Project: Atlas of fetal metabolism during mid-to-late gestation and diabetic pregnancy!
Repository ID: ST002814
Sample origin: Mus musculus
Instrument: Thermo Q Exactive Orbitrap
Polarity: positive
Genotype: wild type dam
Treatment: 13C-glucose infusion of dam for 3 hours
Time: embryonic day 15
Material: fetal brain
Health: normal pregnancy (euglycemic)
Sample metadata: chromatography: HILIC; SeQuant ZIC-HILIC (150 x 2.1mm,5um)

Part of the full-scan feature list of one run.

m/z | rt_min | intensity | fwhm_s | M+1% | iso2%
651.109 | 10.17 | 4.4e4 | 20 | - | -
920.233 | 10.17 | 3.6e4 | 10 | - | -
142.086 | 10.17 | 2.8e4 | 328 | - | -
571.564 | 10.17 | 2.8e4 | 16 | 82 | -
70.570 | 10.17 | 2.6e4 | 16 | - | -
484.115 | 10.17 | 2.5e4 | 13 | - | -
261.120 | 10.17 | 2.1e4 | 30 | - | -
754.175 | 10.17 | 2.1e4 | 16 | - | -
439.209 | 10.17 | 1.3e4 | 33 | - | -
202.107 | 10.17 | 1.3e4 | 167 | - | -
104.043 | 10.17 | 1.2e4 | 77 | - | -
367.163 | 10.17 | 1.1e4 | 20 | - | -
171.088 | 10.17 | 9.5e3 | 26 | - | -
354.283 | 10.17 | 8.4e3 | 46 | - | -
250.050 | 10.22 | 1.1e5 | 23 | - | -
382.199 | 10.22 | 6.4e4 | 33 | - | -
613.198 | 10.22 | 4.3e4 | 20 | - | -
657.121 | 10.22 | 3.9e4 | 20 | - | -
104.094 | 10.22 | 2.8e4 | 20 | - | -
89.108 | 10.22 | 2.5e4 | 20 | - | -
320.108 | 10.22 | 2.3e4 | 42 | - | -
330.072 | 10.22 | 2.2e4 | 49 | - | -
613.223 | 10.22 | 2.1e4 | 13 | - | -
624.141 | 10.22 | 1.6e4 | 13 | - | -
284.052 | 10.22 | 1.2e4 | 13 | - | -
180.086 | 10.22 | 1.1e4 | 130 | - | -
242.157 | 10.22 | 1.1e4 | 46 | - | -
734.566 | 10.22 | 1.0e4 | 23 | - | -
118.072 | 10.22 | 8.6e3 | 46 | - | -
590.087 | 10.27 | 1.2e5 | 20 | 18 | -
746.095 | 10.27 | 9.2e4 | 20 | 30 | -
277.102 | 10.27 | 7.6e4 | 16 | - | -
188.115 | 10.27 | 5.1e4 | 13 | - | -
212.118 | 10.27 | 4.5e4 | 29 | - | -
537.097 | 10.27 | 4.2e4 | 20 | 48 | -
104.117 | 10.27 | 3.8e4 | 13 | - | -
355.017 | 10.27 | 3.6e4 | 16 | - | -
749.076 | 10.27 | 1.4e4 | 20 | - | -
211.848 | 10.27 | 1.3e4 | 20 | - | -
89.071 | 10.27 | 1.2e4 | 146 | - | -
